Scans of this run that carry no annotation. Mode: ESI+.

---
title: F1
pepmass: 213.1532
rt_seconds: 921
mass_to_charge: [81.0648,115.0591,129.0708,131.0845,142.0792,143.0866,155.0822,156.0950,157.0993,168.0965,171.1159,171.1883,172.1171,173.1237]
ab: [38,35,43,37,51,211,38,186,79,31,999,38,163,32]

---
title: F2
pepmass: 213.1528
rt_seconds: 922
mass_to_charge: [128.0592,141.0669,142.0799,143.0849,144.0877,145.0962,155.0921,156.0949,157.1005,159.1648,170.0978,171.1154,172.1206,172.1983,183.1091,184.1135]
ab: [59,48,88,127,40,37,39,163,70,37,36,999,94,42,35,36]

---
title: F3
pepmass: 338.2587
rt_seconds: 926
mass_to_charge: [81.0682,95.0869,105.0705,107.0857,109.0986,121.0981,123.1186,133.1026,135.0782,135.1173,147.1163,149.1284,159.1161,161.1352,163.1459,165.1293,173.1298,177.1271,187.1483,201.1620,205.1556,257.2257,258.2260,275.2362,276.2352,285.2170,303.2286,304.2279]
ab: [135,205,107,129,217,160,142,160,149,174,281,242,101,216,171,122,173,124,110,119,102,455,111,999,198,316,572,110]

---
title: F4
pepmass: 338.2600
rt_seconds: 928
mass_to_charge: [81.0697,95.0859,97.0999,105.0671,107.0850,109.1032,119.0855,121.1013,123.1168,135.1166,147.1190,149.1337,159.1189,161.1310,163.1510,187.1459,201.1640,203.1825,205.1573,215.1798,231.2120,257.2274,258.2275,275.2360,276.2401,285.2214,303.2303,304.2349]
ab: [113,166,67,80,84,99,101,104,83,143,231,265,73,182,138,127,147,73,91,76,75,460,76,999,334,160,619,160]

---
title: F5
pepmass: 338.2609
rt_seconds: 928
mass_to_charge: [81.0697,95.0843,107.0829,109.1016,119.0846,121.1025,123.1170,135.0800,135.1144,147.1180,149.1324,151.1088,159.1168,161.1323,163.1466,165.1273,177.1289,201.1620,205.1555,233.2218,247.2415,257.2261,258.2340,275.2387,276.2424,285.2204,303.2313,304.2311]
ab: [114,107,70,83,90,83,98,88,81,180,159,62,77,144,74,64,75,111,61,65,62,316,106,999,182,72,403,116]

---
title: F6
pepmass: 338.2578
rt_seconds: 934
mass_to_charge: [81.0760,93.0690,95.0837,105.0696,109.0986,119.0833,121.0985,123.1163,135.1161,147.1152,149.1323,161.1325,163.1481,173.1276,175.1499,177.1313,187.1485,201.1612,207.1418,215.1777,257.2250,258.2290,267.2103,275.2363,276.2388,285.2260,303.2324,304.2367]
ab: [120,95,293,147,111,93,189,98,96,382,237,192,103,111,101,76,104,92,85,77,438,104,93,999,257,167,678,223]

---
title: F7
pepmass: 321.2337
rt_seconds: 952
mass_to_charge: [69.0691,81.0691,93.0686,95.0852,97.1007,105.0683,107.0853,109.1017,119.0847,121.0993,123.1164,133.1017,135.0794,135.1171,137.1301,147.1152,149.1327,159.1177,161.1325,163.1464,173.1293,175.1446,179.1393,187.1476,201.1658,203.1803,257.2249,275.2380]
ab: [313,783,281,847,343,505,437,515,347,486,276,393,585,547,274,713,481,475,666,299,325,287,390,379,457,277,866,999]

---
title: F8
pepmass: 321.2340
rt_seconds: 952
mass_to_charge: [69.0685,81.0698,93.0699,95.0853,105.0690,107.0857,109.1001,119.0841,121.0648,121.1004,123.1166,133.1013,135.0799,135.1140,145.1008,147.1158,149.1324,159.1148,161.1327,163.1111,173.1315,177.1293,179.1443,187.1462,201.1655,203.1782,257.2256,275.2348]
ab: [310,774,297,975,470,402,662,354,341,452,403,387,504,515,301,753,563,443,732,299,362,237,232,354,315,237,999,807]

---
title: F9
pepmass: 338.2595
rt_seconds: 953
mass_to_charge: [81.0702,95.0863,97.1011,105.0690,107.0849,109.1000,119.0854,123.1177,133.0991,135.0789,135.1208,147.1169,149.1330,159.1148,161.1320,163.1093,163.1476,173.1411,177.1243,179.1429,187.1487,201.1616,203.1764,257.2247,258.2259,275.2338,276.2476,303.2296]
ab: [227,207,88,118,131,118,122,129,106,106,96,247,170,97,207,135,129,117,91,169,102,175,168,528,216,999,139,304]

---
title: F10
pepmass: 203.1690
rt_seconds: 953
mass_to_charge: [65.0360,67.0513,69.0704,79.0536,81.0701,91.0538,93.0709,95.0867,105.0690,106.0735,107.0821,109.0983,110.1090,117.0701,119.0848,120.0890,121.1002,131.0894,133.0989,134.1042,135.1201,145.0997,147.1181,148.1207,159.1193,160.1157,161.1316,162.1324]
ab: [61,171,101,163,183,279,226,274,999,48,136,251,53,56,577,99,138,70,465,62,50,129,315,76,67,79,177,48]

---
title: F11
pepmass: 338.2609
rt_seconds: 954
mass_to_charge: [81.0695,95.0853,105.0705,109.1029,119.0859,121.1041,123.1190,135.0804,135.1204,147.1183,149.1314,151.1502,159.1174,161.1314,163.1542,165.1234,173.1398,177.1302,179.1426,187.1458,201.1684,203.1757,257.2248,258.2361,275.2381,276.2426,285.2191,303.2365]
ab: [210,222,137,203,175,116,129,157,258,328,324,121,184,353,126,117,124,106,117,143,161,113,496,122,999,168,118,156]

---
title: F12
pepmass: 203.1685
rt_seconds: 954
mass_to_charge: [67.0535,69.0703,77.0372,79.0532,81.0696,91.0539,92.0576,93.0689,95.0848,105.0698,106.0738,107.0850,108.0847,109.0994,117.0684,119.0851,120.0863,121.1007,123.1206,131.0856,133.1017,134.1032,135.1157,145.0974,147.1163,148.1207,159.1156,161.1333]
ab: [341,156,94,152,378,624,75,319,469,999,103,256,83,275,98,835,66,215,93,189,519,110,75,131,841,147,103,299]

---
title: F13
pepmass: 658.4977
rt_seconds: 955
mass_to_charge: [275.2350,303.2310,304.2346,321.2422,322.2450,323.2512,338.2819]
ab: [47,328,57,999,174,28,20]

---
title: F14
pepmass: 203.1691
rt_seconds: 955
mass_to_charge: [67.0545,69.0687,77.0384,79.0540,81.0698,91.0550,92.0585,93.0713,95.0854,105.0700,106.0741,107.0838,109.1005,117.0696,119.0847,121.0992,131.0866,133.1022,134.1049,135.1171,145.0991,147.1161,148.1195,159.1216,160.1264,161.1317,162.1363,175.1457]
ab: [221,125,70,132,313,394,62,211,295,999,75,207,212,58,597,107,101,393,73,50,116,589,92,45,54,169,43,48]

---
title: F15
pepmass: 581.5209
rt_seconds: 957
mass_to_charge: [69.0688,81.0695,95.0873,109.1031,121.1017,123.1182,127.1120,135.1174,137.1305,149.1319,151.1471,159.1139,163.1490,173.1269,177.1617,189.1612,223.1996,263.2441,271.2417,273.2539,275.2392,277.2514,289.2519,291.2683,292.2686,303.2684,317.2758,581.5240]
ab: [195,401,393,374,269,192,164,304,155,791,165,480,571,145,184,146,132,131,324,168,150,243,376,763,167,166,142,999]

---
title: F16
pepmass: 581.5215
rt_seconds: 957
mass_to_charge: [81.0687,85.0650,95.0841,97.1024,99.0811,109.0994,111.1157,121.1020,123.1162,127.1106,135.1155,149.1317,151.1479,159.1153,161.1299,163.1486,177.1632,189.1623,271.2404,275.2375,277.2480,289.2509,290.2552,291.2701,292.2700,303.2747,371.3301,581.5229]
ab: [411,125,326,134,174,461,170,301,209,145,230,632,131,514,146,517,219,227,258,223,198,453,121,999,205,155,182,889]

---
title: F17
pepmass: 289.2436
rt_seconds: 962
mass_to_charge: [67.0531,69.0695,79.0539,81.0695,83.0852,85.0653,91.0530,93.0692,95.0856,97.0998,99.0780,105.0704,107.0855,109.1012,119.0852,121.1006,122.1008,123.1174,133.1006,135.1158,147.1156,149.1330,161.1315,163.1476,173.1326,177.1648,189.1664,203.1786]
ab: [146,286,180,815,95,69,43,521,636,76,57,103,645,372,132,999,44,195,100,347,109,598,132,386,39,109,42,39]

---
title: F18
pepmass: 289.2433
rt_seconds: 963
mass_to_charge: [67.0540,69.0692,79.0551,81.0693,83.0859,85.0632,91.0549,93.0693,95.0850,97.1029,105.0707,107.0859,109.1014,119.0846,121.1006,123.1160,133.1001,135.1164,137.1337,145.0988,147.1151,149.1320,161.1317,163.1479,173.1339,177.1611,189.1640,271.2407]
ab: [128,311,138,714,76,118,72,493,593,72,161,497,330,141,999,184,109,223,63,55,145,487,124,359,54,94,56,54]

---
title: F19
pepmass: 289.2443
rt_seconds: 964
mass_to_charge: [67.0544,69.0698,79.0524,81.0691,83.0851,85.0632,91.0546,93.0701,95.0858,97.1002,99.0806,105.0707,107.0857,109.1022,119.0862,121.1008,123.1160,133.1020,135.1162,137.1357,147.1174,149.1319,159.1156,161.1295,163.1462,173.1316,177.1627,273.2615]
ab: [148,291,169,759,98,74,62,624,668,167,122,214,717,394,151,999,205,103,405,60,172,683,166,126,317,74,122,55]

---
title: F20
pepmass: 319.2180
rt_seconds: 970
mass_to_charge: [77.0388,81.0713,95.0875,97.1000,105.0704,107.0845,109.1043,119.0850,121.0628,121.0981,122.0682,123.1194,133.0999,135.0806,136.0842,147.1149,149.0952,149.1362,161.0957,161.1264,173.1352,175.1142,177.1584,189.1252,257.2242,275.2350,285.2147,303.2272]
ab: [101,127,229,93,123,129,145,171,774,124,184,94,199,999,150,145,99,179,233,111,116,390,160,123,242,127,98,111]

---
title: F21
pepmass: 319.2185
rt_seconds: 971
mass_to_charge: [81.0701,91.0529,93.0692,95.0854,97.0667,105.0700,107.0821,109.1003,111.0757,121.0638,121.0950,123.1146,135.0788,136.0851,137.0947,139.1077,147.1147,149.1369,159.1120,161.0945,175.1140,181.1269,201.1626,229.1544,257.2216,275.2326,285.2260,303.2358]
ab: [168,68,59,186,66,55,142,151,49,446,51,83,999,65,63,49,148,110,60,236,234,56,62,64,102,118,90,80]

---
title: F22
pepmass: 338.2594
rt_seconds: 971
mass_to_charge: [81.0701,95.0857,107.0865,109.1006,119.0870,121.1000,133.0998,135.0778,135.1150,136.0850,137.1282,139.1110,147.1172,149.1295,161.1324,163.1431,187.1468,193.1243,205.1563,257.2249,258.2385,267.2056,275.2395,276.2436,285.2166,286.2205,303.2302,304.2334]
ab: [204,201,208,243,154,145,254,142,117,94,136,96,260,310,119,271,113,120,243,585,121,140,316,116,464,169,999,220]

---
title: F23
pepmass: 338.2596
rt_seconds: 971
mass_to_charge: [81.0704,95.0862,109.0993,121.0993,135.0798,135.1147,147.1196,149.1315,159.1236,161.1310,163.1452,175.1461,179.1062,187.1464,193.1254,201.1594,205.1562,215.1754,257.2236,258.2276,267.2091,275.2374,276.2387,285.2183,286.2241,303.2299,304.2379,304.2714]
ab: [154,197,180,203,151,231,216,332,113,184,131,191,114,309,201,120,123,113,553,131,246,352,123,557,121,999,176,146]

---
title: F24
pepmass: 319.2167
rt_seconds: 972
mass_to_charge: [81.0699,95.0860,105.0715,107.0849,109.1008,119.0839,121.0636,121.1021,123.1182,133.1000,135.0800,136.0832,137.0927,147.1177,149.0938,149.1266,159.1227,161.0975,163.1450,173.1242,175.1114,176.1149,187.1450,189.1253,257.2290,275.2380,301.2108,303.2223]
ab: [187,94,65,81,116,69,494,84,71,101,999,111,65,69,126,87,59,233,87,80,240,77,100,89,86,152,82,130]

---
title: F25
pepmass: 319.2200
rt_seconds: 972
mass_to_charge: [79.0539,81.0696,95.0849,97.0995,105.0697,107.0843,109.0996,119.0892,121.0649,122.0638,133.0987,135.0822,136.0834,147.0829,147.1163,149.0975,149.1296,159.1169,161.0932,163.1107,165.1250,175.1113,175.1448,187.1475,193.1210,257.2268,275.2385,285.2215]
ab: [73,194,138,76,86,211,230,74,416,76,84,999,86,77,127,89,119,90,249,78,73,381,102,91,73,235,134,134]

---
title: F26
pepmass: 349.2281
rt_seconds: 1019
mass_to_charge: [93.0683,95.0837,97.1044,107.0829,109.1055,119.0842,121.0641,123.0848,133.1056,137.0567,151.0756,161.0988,165.1042,165.1634,173.0956,175.1085,176.1122,177.0919,177.1740,189.1357,191.1038,191.1697,192.1110,205.1197,243.2145,271.2045,289.2178,290.2189]
ab: [130,221,152,189,149,90,98,105,137,144,999,407,111,199,140,387,92,110,113,101,266,126,106,192,97,267,344,103]

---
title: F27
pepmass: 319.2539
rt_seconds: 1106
mass_to_charge: [69.0676,70.0738,79.0548,81.0698,82.0712,91.0547,93.0706,94.0719,95.0837,97.0994,107.0848,108.0923,109.1019,119.0868,121.1023,123.0776,123.1166,125.0984,133.1017,135.1147,147.1188,149.0918,149.1320,150.1315,161.1273,163.1471,165.1260,173.1348]
ab: [126,113,95,436,130,118,352,64,253,459,489,88,171,102,646,66,183,73,141,306,64,74,999,137,115,472,68,66]

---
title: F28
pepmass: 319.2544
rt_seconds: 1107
mass_to_charge: [69.0697,79.0529,81.0696,82.0732,91.0554,93.0699,95.0848,97.1032,105.0677,107.0854,109.1002,119.0838,121.1010,122.1006,123.1167,133.1004,135.1158,147.1162,149.1320,150.1367,151.1101,161.1320,163.1459,164.1566,177.1270,177.1670,191.1849,269.2148]
ab: [205,111,639,100,85,480,516,322,197,578,267,113,936,128,235,169,502,122,999,125,132,117,866,82,126,154,89,93]

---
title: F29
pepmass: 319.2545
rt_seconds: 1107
mass_to_charge: [67.0531,69.0707,79.0530,81.0693,83.0852,91.0552,93.0714,95.0859,97.1007,105.0714,107.0837,109.0998,119.0839,121.1006,122.1011,123.1160,125.0951,133.0988,135.1164,145.1020,147.1123,149.1318,150.1358,151.1117,163.1482,164.1499,177.1327,177.1668]
ab: [66,71,210,508,105,88,442,402,557,91,451,259,80,706,102,263,97,76,390,97,90,999,123,83,617,122,75,77]

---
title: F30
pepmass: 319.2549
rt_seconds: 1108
mass_to_charge: [69.0704,79.0555,81.0685,83.0852,91.0582,93.0686,95.0851,97.1013,105.0713,107.0840,108.0880,109.1033,119.0829,121.1017,122.1020,123.1172,125.0962,133.1018,135.1157,147.1146,149.1317,150.1364,161.1279,163.1470,164.1476,175.1503,177.1653,269.2171]
ab: [167,95,673,113,72,521,534,566,62,521,62,208,145,698,78,276,64,134,463,78,999,148,127,643,121,93,117,63]

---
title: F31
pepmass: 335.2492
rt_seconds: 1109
mass_to_charge: [69.0701,81.0697,93.0708,95.0855,97.1005,105.0693,107.0844,109.1007,119.0857,121.0634,121.1003,123.1171,125.0967,133.1013,135.0801,135.1167,147.1173,149.1317,151.1129,159.1173,161.1332,163.1463,173.1321,175.1500,187.1496,257.2256,275.2368,303.2285]
ab: [310,802,302,999,480,506,668,586,580,274,388,536,321,539,361,334,719,445,306,466,592,300,364,258,368,589,672,298]

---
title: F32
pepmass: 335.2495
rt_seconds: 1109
mass_to_charge: [69.0693,81.0693,95.0854,97.1017,105.0706,107.0856,109.1007,119.0849,121.1001,123.1161,133.1014,135.0794,135.1167,145.1013,147.1156,149.1323,151.1103,159.1172,161.1310,163.1107,163.1438,173.1331,177.1274,187.1485,203.1763,257.2271,275.2372,303.2318]
ab: [291,699,999,371,424,442,509,486,438,422,404,401,290,247,685,421,279,341,600,243,246,310,373,273,242,541,538,338]

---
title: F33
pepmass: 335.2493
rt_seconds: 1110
mass_to_charge: [69.0692,81.0694,93.0704,95.0856,97.1012,105.0699,107.0845,109.1011,119.0849,121.1009,123.1165,133.1006,135.0800,135.1150,147.1164,149.1319,151.1118,159.1162,161.1326,163.1108,165.1260,173.1314,177.1271,187.1472,257.2256,275.2360,285.2181,303.2307]
ab: [282,629,307,999,457,464,534,713,599,422,416,408,483,359,728,457,314,508,617,278,280,437,346,352,599,578,286,280]

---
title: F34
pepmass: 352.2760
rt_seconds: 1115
mass_to_charge: [81.0702,95.0853,109.0991,121.1025,135.1121,137.0954,145.1012,147.1164,149.1297,151.1117,159.1178,161.1323,163.1104,173.1326,177.1276,177.1605,187.1473,213.1634,215.1777,221.1541,257.2253,275.2370,276.2394,285.2256,303.2321,304.2318,317.2475,335.2583]
ab: [259,445,199,165,140,118,123,241,118,121,152,300,139,171,144,127,137,144,121,122,622,999,224,261,684,176,228,137]

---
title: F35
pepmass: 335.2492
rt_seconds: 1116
mass_to_charge: [69.0697,81.0699,93.0699,95.0853,97.1004,105.0699,107.0853,109.1010,119.0850,121.1009,123.1161,133.1010,135.0798,135.1165,147.1164,149.1320,151.1120,159.1154,161.1323,163.1116,165.1266,173.1316,177.1277,187.1475,257.2245,275.2353,285.2197,303.2311]
ab: [263,738,246,999,494,480,544,661,529,463,475,426,503,393,695,471,356,552,648,279,278,394,414,325,569,657,334,293]

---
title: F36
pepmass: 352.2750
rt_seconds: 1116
mass_to_charge: [95.0887,107.0861,109.0993,135.1145,147.1148,149.1340,151.1108,159.1172,161.1323,163.1075,165.1236,173.1295,175.1141,175.1448,187.1492,201.1636,203.1828,205.1546,215.1751,229.1820,257.2248,275.2369,276.2372,285.2255,303.2334,304.2330,317.2473,321.2453]
ab: [170,182,176,169,235,250,148,123,205,131,181,161,123,128,188,143,133,115,107,107,508,999,244,199,627,193,223,105]

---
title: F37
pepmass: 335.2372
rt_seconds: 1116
mass_to_charge: [81.0699,93.0702,95.0856,97.1015,105.0695,107.0852,109.1006,119.0856,121.0642,121.1006,123.1170,133.1004,135.0798,135.1147,145.1006,147.1165,149.1311,151.1113,159.1166,161.1322,165.1278,173.1324,177.1268,187.1473,201.1637,257.2249,275.2353,303.2325]
ab: [718,307,999,451,439,565,667,546,274,491,458,483,470,383,280,715,434,378,543,640,271,332,359,347,296,548,708,371]

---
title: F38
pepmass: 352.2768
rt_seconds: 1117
mass_to_charge: [81.0709,95.0858,97.0997,109.1031,121.0977,135.0829,147.1170,149.1306,161.1304,163.1079,163.1442,165.1277,175.1494,177.1297,177.1609,201.1640,205.1537,229.1906,251.1976,257.2285,258.2400,267.2129,275.2369,276.2432,285.2202,286.2419,303.2332,304.2364]
ab: [114,119,94,104,100,76,202,113,91,89,76,76,85,134,77,125,120,86,71,277,86,100,999,191,107,74,467,103]

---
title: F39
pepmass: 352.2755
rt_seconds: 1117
mass_to_charge: [81.0664,95.0845,107.0876,109.0984,119.0842,123.1189,135.1130,149.1314,151.1118,159.1187,161.1319,163.1096,163.1428,177.1283,189.1628,201.1625,231.2119,257.2256,258.2354,267.2157,275.2360,275.3388,276.2404,285.2212,303.2293,304.2341,317.2489,335.2585]
ab: [113,132,163,135,92,135,149,146,94,145,268,113,138,152,115,107,100,635,129,118,999,97,261,230,532,137,137,149]

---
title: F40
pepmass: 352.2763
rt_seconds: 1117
mass_to_charge: [81.0672,95.0842,97.1029,105.0700,121.0996,123.1186,133.1007,135.0826,147.1154,149.1317,159.1179,161.1343,163.1120,173.1354,177.1564,187.1477,201.1619,203.1761,229.1904,257.2293,258.2251,267.2064,275.2370,276.1766,276.2410,303.2314,304.2356,317.2477]
ab: [151,164,78,103,150,218,93,98,203,150,124,235,96,118,109,82,118,87,86,375,168,78,999,92,311,474,116,128]

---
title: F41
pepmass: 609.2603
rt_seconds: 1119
mass_to_charge: [591.2402,609.2686]
ab: [54,999]

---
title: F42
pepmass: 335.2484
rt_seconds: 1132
mass_to_charge: [69.0682,81.0699,93.0706,95.0852,97.1013,105.0675,107.0854,109.1015,119.0874,121.0995,123.1154,125.0942,135.0791,135.1155,147.1161,149.1320,151.1111,159.1162,161.1331,163.1124,165.1253,173.1333,175.1482,177.1572,187.1449,257.2232,275.2344,276.2413]
ab: [369,536,390,658,380,310,397,409,303,601,488,227,446,380,640,571,258,472,510,322,289,278,252,240,449,727,999,283]

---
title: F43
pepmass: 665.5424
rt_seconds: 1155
mass_to_charge: [81.0694,95.0851,107.0841,109.1023,111.1189,121.0997,121.1224,145.0946,149.1307,159.1164,160.1152,163.1460,173.1345,177.1614,189.1786,203.1789,217.1895,271.2408,273.2517,274.2610,277.2222,317.2531,319.2586,331.2588,332.2611,333.2779,334.2778,665.5406]
ab: [113,179,67,79,88,166,93,104,310,243,76,226,69,117,85,81,70,233,138,84,91,88,183,133,78,999,190,581]

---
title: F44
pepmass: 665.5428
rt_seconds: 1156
mass_to_charge: [81.0690,95.0836,109.1012,111.1147,119.0869,121.1051,135.1206,149.1328,159.1161,163.1468,173.1321,177.1631,187.1488,203.1859,251.1957,271.2367,273.2574,275.2668,317.2428,319.2618,331.2624,333.2769,334.2811,347.3097,348.3012,413.3423,605.5333,665.5448]
ab: [183,152,195,128,93,110,68,312,398,297,90,90,105,78,93,218,202,70,70,168,142,999,292,79,75,71,75,470]

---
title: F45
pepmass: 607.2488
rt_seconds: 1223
mass_to_charge: [149.1202,286.2194,374.2122,547.2442,607.2490]
ab: [47,43,57,59,999]

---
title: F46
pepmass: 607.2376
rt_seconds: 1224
mass_to_charge: [547.2232,548.2327]
ab: [999,749]

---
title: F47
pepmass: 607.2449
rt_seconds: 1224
mass_to_charge: [159.1102,229.1540,257.2058,269.2235,287.2850,301.2018,419.2560,548.1954,607.2518]
ab: [67,60,55,51,57,51,48,76,999]

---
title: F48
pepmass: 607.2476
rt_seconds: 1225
mass_to_charge: [105.0743,163.1728,269.2641,547.2482,547.3201,548.2370,579.2299,607.2477]
ab: [47,47,45,47,61,41,50,999]

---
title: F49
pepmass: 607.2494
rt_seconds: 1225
mass_to_charge: [606.3086,607.2520,607.4303]
ab: [38,999,58]

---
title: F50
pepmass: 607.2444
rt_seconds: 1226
mass_to_charge: [107.0822,121.0950,287.2363,369.3161,529.2402,547.2330,548.2377,607.2534]
ab: [44,34,46,45,34,74,45,999]

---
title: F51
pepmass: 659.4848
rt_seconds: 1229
mass_to_charge: [127.1113,137.1048,147.1097,173.1294,177.1225,209.1418,231.2173,243.1700,267.2065,275.2282,285.2199,291.2209,303.2309,304.2368,305.2333,319.2256,320.2414,321.2407,322.2368,595.4878,605.4620,606.4448,608.5015,623.4579,624.4600,641.4698,641.5435,652.9048]
ab: [44,40,74,54,47,40,52,48,65,137,131,64,999,143,66,52,46,401,174,47,63,63,46,104,73,41,56,44]

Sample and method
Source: Eremophila verticillata
Mass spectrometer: micrOTOF-Q II
Phylogenetic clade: h3
Material: leaf extract
Setting: southwestern temperate
Dataset: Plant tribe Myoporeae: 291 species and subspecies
